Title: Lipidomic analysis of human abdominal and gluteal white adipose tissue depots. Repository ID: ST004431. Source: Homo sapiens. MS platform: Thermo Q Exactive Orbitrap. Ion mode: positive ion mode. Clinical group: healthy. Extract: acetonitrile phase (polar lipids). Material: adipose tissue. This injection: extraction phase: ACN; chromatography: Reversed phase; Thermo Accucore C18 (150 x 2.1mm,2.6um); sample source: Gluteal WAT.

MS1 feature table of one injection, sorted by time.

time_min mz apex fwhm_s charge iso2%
0.23 390.891 2.1e4 29 - -
0.36 348.878 2.7e4 27 - -
0.36 366.867 2.0e4 19 - -
0.36 657.588 2.0e4 27 - -
0.40 571.847 2.1e4 19 - -
0.40 646.456 2.0e4 27 - -
0.45 590.428 2.4e4 27 - -
0.45 688.523 2.0e4 24 - -
0.45 337.275 1.9e4 29 - -
0.49 301.165 2.0e4 21 - -
0.49 513.096 1.9e4 24 - -
0.49 514.410 1.8e4 21 - -
0.58 372.167 1.9e4 24 - -
0.63 628.499 2.2e4 27 - -
0.63 257.100 2.2e4 27 - -
0.76 520.333 6.5e5 8 - -
0.76 286.202 5.1e5 10 - -
0.76 645.421 4.8e5 10 - -
0.80 420.886 6.1e5 10 - -
0.80 430.915 5.5e5 13 3 -
0.80 362.242 4.7e5 10 - -
0.80 488.874 3.6e5 16 - -
0.80 294.939 3.3e5 10 - -
0.80 498.902 3.0e5 10 - -
0.80 423.200 2.3e5 40 - -
0.84 306.207 5.4e5 10 - -
0.84 260.186 5.0e5 13 - -
0.84 282.168 4.7e5 10 - -
0.84 296.186 2.7e5 13 - -
0.89 368.291 6.5e5 8 - -
0.89 435.334 4.8e5 8 - -
0.89 314.233 3.5e5 16 - -
0.89 310.223 3.2e5 16 - -
0.89 315.179 3.1e5 16 - -
0.89 453.345 3.1e5 16 - -
0.89 602.427 2.3e5 13 - -
0.93 312.252 5.1e5 8 - -
0.93 838.543 4.7e5 16 1 -
0.93 724.511 1.6e5 16 - -
0.98 996.601 6.4e5 24 1 -
0.98 520.818 3.1e5 26 - -
0.98 269.223 2.5e5 11 - -
1.02 463.802 6.1e5 29 2 -
1.02 256.851 4.8e5 32 - -
1.02 513.810 3.1e5 29 - -
1.02 456.794 3.0e5 24 - -
1.02 278.894 1.6e5 11 - -
1.06 255.196 6.1e5 16 - -
1.06 461.328 4.7e5 19 - -
1.06 375.767 4.4e5 37 - -
1.06 439.314 4.0e5 24 - -
1.06 768.538 3.8e5 26 1 -
1.06 300.253 3.6e5 19 - -
1.06 354.286 1.8e5 147 - -
1.06 342.264 1.7e5 24 - -
1.11 516.388 5.1e5 21 - -
1.11 483.341 4.4e5 21 - -
1.11 375.322 4.1e5 21 - -
1.11 257.185 4.1e5 16 - -
1.11 816.568 4.0e5 13 1 -
1.16 300.271 5.5e5 13 - -
1.16 274.125 5.5e5 11 - -
1.16 491.797 4.3e5 26 - -
1.16 251.201 3.0e5 48 - -
1.16 417.803 2.6e5 21 - -
1.16 330.265 2.5e5 29 - -
1.16 356.280 2.2e5 26 - -
1.16 521.320 2.0e5 24 - -
1.16 341.233 2.0e5 24 - -
1.20 571.522 6.3e5 8 - -
1.20 314.269 5.0e5 48 - -
1.20 362.288 4.3e5 18 - -
1.20 376.269 3.8e5 16 - -
1.20 406.787 3.0e5 29 - -
1.20 457.296 2.6e5 26 - -
1.20 291.195 2.2e5 26 - -
1.20 417.302 2.1e5 141 - -
1.20 527.369 1.6e5 26 - -
1.20 384.311 1.5e5 32 - -
1.24 290.283 6.1e5 13 - -
1.24 271.227 1.9e5 149 - -
1.28 343.296 5.8e5 13 - -
1.28 358.312 4.0e5 8 - -
1.28 315.269 3.6e5 8 - -
1.28 334.276 3.5e5 8 - -
1.28 324.275 3.3e5 8 - -
1.28 321.243 2.7e5 8 - -
1.28 344.280 2.2e5 11 - -
1.28 278.894 2.0e5 344 - -
1.28 270.316 1.8e5 11 - -
1.28 443.294 1.8e5 24 - -
1.28 328.249 1.7e5 13 - -
1.28 313.238 1.6e5 32 - -
1.28 370.296 1.6e5 24 - -
1.28 277.216 1.4e5 58 - -
1.33 328.285 2.7e5 21 - -
1.33 330.301 2.6e5 16 - -
1.33 294.879 1.9e5 171 - -
1.33 285.206 1.6e5 32 - -
1.33 838.543 1.4e5 24 - -
1.33 305.210 1.3e5 16 - -
1.33 570.827 9.1e4 43 - -
1.37 327.079 6.5e5 11 - -
1.37 297.243 4.6e5 53 1 -
1.37 283.228 3.5e5 19 - -
1.37 372.137 2.9e5 8 - -
1.37 270.244 2.1e5 32 - -
1.37 385.317 1.9e5 11 - -
1.37 323.222 1.1e5 16 - -
1.37 307.226 1.0e5 16 - -
1.37 486.869 7.2e4 117 - -
1.42 376.307 3.8e5 19 1 -
1.42 332.280 2.4e5 13 - -
1.42 360.312 2.2e5 13 - -
1.42 358.296 1.8e5 21 - -
1.42 337.236 1.7e5 19 - -
1.42 253.163 1.0e5 13 - -
1.42 289.217 8.7e4 29 - -
1.42 346.297 5.8e4 13 - -
1.42 329.210 5.7e4 32 - -
1.42 652.414 5.0e4 19 - -
1.42 356.390 4.7e4 27 - -
1.46 309.206 3.7e5 13 - -
1.46 453.326 1.2e5 11 - -
1.46 287.201 8.3e4 21 - -
1.46 278.248 7.1e4 11 - -
1.46 319.880 4.5e4 48 - -
1.51 315.136 5.5e5 13 - -
1.51 308.223 4.8e5 13 - -
1.51 309.228 1.7e5 128 - -
1.51 326.306 1.0e5 11 - -
1.51 350.269 6.3e4 19 - -
1.51 371.280 4.7e4 13 - -
1.51 345.264 4.2e4 85 - -
1.55 343.155 5.1e5 11 - -
1.55 339.217 1.1e5 16 - -
1.55 418.881 9.9e4 107 - -
1.55 398.327 8.0e4 51 - -
1.55 286.275 7.8e4 27 - -
1.55 499.168 7.7e4 11 - -
1.55 323.259 6.6e4 61 - -
1.55 253.144 5.5e4 13 - -
1.55 311.185 4.9e4 13 - -
1.60 437.375 4.3e5 13 - -
1.60 304.249 3.3e5 11 - -
1.60 342.301 2.7e5 32 - -
1.60 459.357 2.3e5 11 1 -
1.60 319.225 1.4e5 32 - -
1.60 307.189 1.2e5 24 - -
1.60 351.253 6.2e4 35 - -
1.60 280.891 5.3e4 118 - -
1.64 302.324 4.2e5 13 - -
1.64 265.217 2.4e5 13 - -
1.64 293.176 2.3e5 11 - -
1.64 284.870 1.5e5 128 - -
1.64 390.339 1.4e5 11 - -
1.64 350.893 1.4e5 120 - -
1.64 294.244 1.4e5 11 - -
1.64 344.229 1.2e5 32 - -
1.64 346.881 9.1e4 123 - -
1.64 384.348 8.8e4 13 - -
1.64 261.222 7.3e4 27 - -
1.64 344.243 6.0e4 27 - -
1.64 369.264 5.5e4 104 - -
1.64 505.857 5.5e4 29 - -
1.64 586.542 5.0e4 61 - -
1.64 252.217 3.8e4 19 - -
1.69 345.317 5.6e5 11 - -
1.69 390.321 2.1e5 16 - -
1.69 477.097 1.4e5 19 - -
1.69 305.913 1.3e5 126 - -
1.69 648.387 1.3e5 11 - -
1.69 374.291 1.0e5 8 - -
1.69 425.136 9.6e4 21 - -
1.69 499.079 8.1e4 19 - -
1.69 263.237 7.7e4 118 - -
1.69 255.160 7.6e4 123 - -
1.69 306.243 7.2e4 123 - -
1.69 311.869 6.9e4 117 - -
1.69 284.295 6.0e4 11 - -
1.69 564.360 4.8e4 69 - -
1.69 682.600 4.8e4 112 - -
1.69 415.107 4.7e4 11 - -
1.69 629.556 4.5e4 40 - -
1.69 509.876 4.5e4 19 - -
1.69 395.791 4.3e4 21 - -
1.73 672.387 5.9e5 8 - -
1.73 302.271 2.8e5 11 - -
1.73 356.910 1.8e5 126 - -
1.73 298.275 1.6e5 16 - -
1.73 314.306 1.6e5 19 - -
1.73 311.258 1.4e5 45 - -
1.73 356.317 1.4e5 43 - -
1.73 368.823 7.6e4 115 - -
1.73 520.334 6.4e4 53 - -
1.73 291.232 6.3e4 53 - -
1.73 326.233 6.1e4 53 - -
1.73 352.322 6.0e4 29 - -
1.73 368.316 5.5e4 16 - -
1.73 446.349 4.4e4 58 - -
1.77 358.332 2.3e5 11 - -
1.77 269.248 2.3e5 21 - -
1.77 373.900 7.4e4 123 - -
1.77 345.240 6.0e4 16 - -
1.82 328.322 6.2e5 13 1 -
1.82 613.348 5.3e5 8 - -
1.82 362.327 3.4e5 19 1 -
1.82 280.264 2.1e5 13 - -
1.82 344.316 1.4e5 35 - -
1.82 324.254 1.3e5 11 - -
1.82 542.325 1.1e5 13 - -
1.82 616.465 8.0e4 11 - -
1.82 284.909 4.7e4 35 - -
1.86 460.295 4.2e5 11 - -
1.86 424.364 3.8e5 13 1 -
1.86 592.374 3.4e5 13 1 -
1.86 336.312 2.8e5 13 - -
1.86 416.269 2.7e5 11 - -
1.86 380.338 2.6e5 13 - -
1.86 296.259 2.6e5 11 - -
1.86 362.866 1.8e5 128 1 -
1.86 320.257 1.7e5 11 - -
1.86 319.285 1.6e5 13 - -
1.86 372.312 1.4e5 40 - -
1.86 572.438 1.1e5 11 - -
1.86 532.386 7.6e4 19 - -
1.86 337.274 7.5e4 58 - -
1.86 408.852 4.3e4 32 - -
1.86 502.412 4.3e4 48 - -
1.86 307.226 3.7e4 24 - -
1.91 512.417 4.9e5 13 1 -
1.91 504.321 4.7e5 11 - -
1.91 548.348 4.3e5 11 - -
1.91 415.390 4.1e5 13 1 -
1.91 420.385 3.7e5 8 - -
1.91 255.232 2.3e5 24 1 -
1.91 281.174 2.3e5 11 - -
1.91 453.347 1.4e5 13 - -
1.91 374.327 1.3e5 16 - -
1.91 344.298 9.3e4 11 - -
1.91 304.896 8.0e4 126 - -
1.91 369.301 7.7e4 19 - -
1.91 518.325 7.2e4 11 - -
1.91 430.390 6.5e4 13 - -
1.91 626.537 6.3e4 123 - -
1.91 404.820 4.1e4 13 - -
1.91 385.813 4.0e4 40 - -
1.95 273.185 4.2e5 11 - -
1.95 371.327 3.9e5 13 - -
1.95 316.285 2.2e5 13 - -
1.95 484.386 1.2e5 16 - -
1.99 332.280 1.6e5 16 - -
1.99 440.360 1.3e5 13 - -
1.99 444.333 8.6e4 27 - -
1.99 333.241 6.6e4 37 - -
1.99 328.257 5.5e4 90 - -
2.04 623.313 2.2e5 11 - -
2.04 396.333 1.5e5 13 - -
2.04 386.327 1.0e5 32 - -
2.04 305.248 7.0e4 88 - -
2.08 414.184 2.2e5 16 - -
2.08 468.310 2.1e5 13 - -
2.08 352.307 1.3e5 19 - -
2.08 491.113 9.1e4 42 - -
2.08 335.280 7.0e4 19 - -
2.08 372.167 5.7e4 21 - -
2.13 332.332 6.6e5 11 1 -
2.13 284.259 4.3e5 8 - -
2.13 316.322 3.5e5 11 - -
2.13 308.280 3.4e5 13 - -
2.13 370.332 1.2e5 43 - -
2.13 454.375 7.9e4 35 - -
2.13 630.481 5.0e4 21 - -
2.17 291.254 4.1e5 16 1 -
2.17 305.269 4.0e5 13 - -
2.17 722.507 3.6e5 11 1 -
2.17 639.449 2.8e5 11 - -
2.17 322.296 2.6e5 16 - -
2.17 372.348 1.5e5 13 - -
2.17 439.151 8.5e4 24 - -
2.17 461.830 8.3e4 120 - -
2.17 310.238 7.5e4 11 - -
2.17 396.276 6.4e4 19 - -
2.17 586.453 6.1e4 27 - -
2.17 513.096 5.6e4 16 - -
2.17 507.139 4.6e4 16 - -
2.17 456.142 4.6e4 13 - -
2.22 354.338 4.4e5 21 1 -
2.22 595.423 4.3e5 8 - -
2.22 783.406 3.1e5 16 - -
2.22 284.296 1.2e5 16 - -
2.22 542.427 7.3e4 29 - -
2.26 329.212 1.5e5 13 - -
2.26 498.401 9.3e4 37 - -
2.26 292.285 6.0e4 11 - -
2.26 366.322 5.8e4 27 - -
2.26 293.175 3.7e4 19 - -
2.31 852.571 2.4e5 11 - -
2.31 580.417 8.2e4 88 2 -
2.31 602.429 8.1e4 91 2 -
2.35 448.292 5.5e5 11 - -
2.35 808.544 3.6e5 11 - -
2.35 302.270 2.5e5 11 - -
2.35 762.456 2.2e5 21 1 -
2.35 767.412 1.6e5 13 - -
2.35 419.317 1.3e5 13 - -
2.35 320.257 5.4e4 19 - -
2.35 314.306 5.3e4 24 - -
2.39 728.450 4.4e5 8 - -
2.39 280.225 4.0e5 8 - -
2.39 507.371 3.5e5 16 - -
2.39 776.575 2.7e5 13 1 -
2.39 410.349 1.1e5 13 - -
2.39 536.391 9.8e4 80 - -
2.39 325.274 8.5e4 66 - -
2.39 510.391 4.3e4 50 - -
2.39 334.877 4.1e4 53 - -
2.44 732.549 4.6e5 13 1 -
2.44 764.517 4.2e5 11 - -
2.44 485.358 2.7e5 11 - -
2.44 287.222 2.5e5 8 - -
2.44 332.280 1.5e5 13 - -
2.44 400.343 7.9e4 37 - -
2.48 281.296 6.3e5 8 - -
2.48 368.280 4.0e5 8 - -
2.48 720.491 3.0e5 11 - -
2.48 463.344 2.7e5 13 2 -
2.48 282.280 2.6e5 11 - -
2.48 542.323 1.3e5 19 - -
2.48 323.222 4.2e4 13 - -
2.53 441.332 2.0e5 21 2 -
2.53 486.380 1.5e5 11 - -
2.53 324.290 1.2e5 16 - -
2.53 293.248 1.0e5 19 - -
2.53 864.628 1.0e5 21 - -
2.53 558.906 5.7e4 72 - -
2.53 624.442 5.6e4 64 - -
2.53 601.524 4.0e4 35 - -
2.53 450.322 3.8e4 11 - -
2.53 850.788 3.5e4 21 - -
2.57 374.364 5.5e5 8 - -
2.57 329.280 2.8e5 8 - -
2.57 676.465 2.1e5 11 - -
2.57 339.290 1.9e5 13 - -
2.57 353.269 1.9e5 19 - -
2.57 820.601 1.8e5 21 1 -
2.57 385.179 1.4e5 64 - -
2.57 511.305 1.3e5 19 - -
2.57 271.155 5.3e4 40 - -
2.62 478.294 6.5e5 11 1 -
2.62 336.311 4.0e5 19 1 -
2.62 776.575 3.5e5 11 - -
2.62 397.296 2.7e5 13 - -
2.62 514.378 2.0e5 24 2 -
2.62 442.353 1.6e5 13 - -
2.62 438.323 1.0e5 11 - -
2.62 307.191 8.3e4 37 - -
2.62 536.893 6.8e4 59 - -
2.62 561.365 5.2e4 29 - -
2.62 453.167 5.0e4 29 - -
2.62 411.173 3.3e4 24 - -
2.66 730.466 5.7e5 11 - -
2.66 482.326 4.6e5 13 - -
2.66 735.421 4.1e5 13 - -
2.66 319.285 3.7e5 19 1 -
2.66 396.312 3.3e5 13 - -
2.66 410.291 2.9e5 11 - -
2.66 374.345 2.2e5 11 - -
2.66 334.311 1.3e5 11 - -
2.66 408.287 9.4e4 118 - -
2.66 604.443 6.5e4 11 - -
2.66 447.845 5.0e4 99 - -
2.66 404.820 3.7e4 45 - -
2.70 316.285 3.5e5 11 - -
2.70 375.251 2.0e5 13 - -
2.70 492.365 1.9e5 43 2 -
2.70 733.405 1.3e5 13 - -
2.70 384.312 8.9e4 24 - -
2.70 560.417 7.8e4 16 - -
2.70 252.218 4.6e4 56 - -
2.75 470.352 2.6e5 16 2 -
2.75 311.295 1.8e5 11 - -
2.75 400.379 1.2e5 8 - -
2.75 320.317 7.1e4 13 - -
2.75 427.265 4.8e4 35 - -
2.75 292.285 4.5e4 16 - -
2.79 744.446 4.2e5 16 - -
2.79 448.339 3.0e5 13 2 -
2.79 253.180 1.4e5 27 - -
2.79 878.643 1.2e5 11 - -
2.79 450.322 8.7e4 38 - -
2.79 430.855 8.1e4 120 - -
2.79 272.186 5.0e4 27 - -
2.79 641.398 4.3e4 29 - -
2.79 333.335 4.1e4 35 - -
2.79 327.202 3.6e4 35 - -
2.84 546.357 4.4e5 13 1 -
2.84 834.617 2.6e5 13 1 -
2.84 732.445 2.1e5 13 1 -
2.84 737.399 1.8e5 13 - -
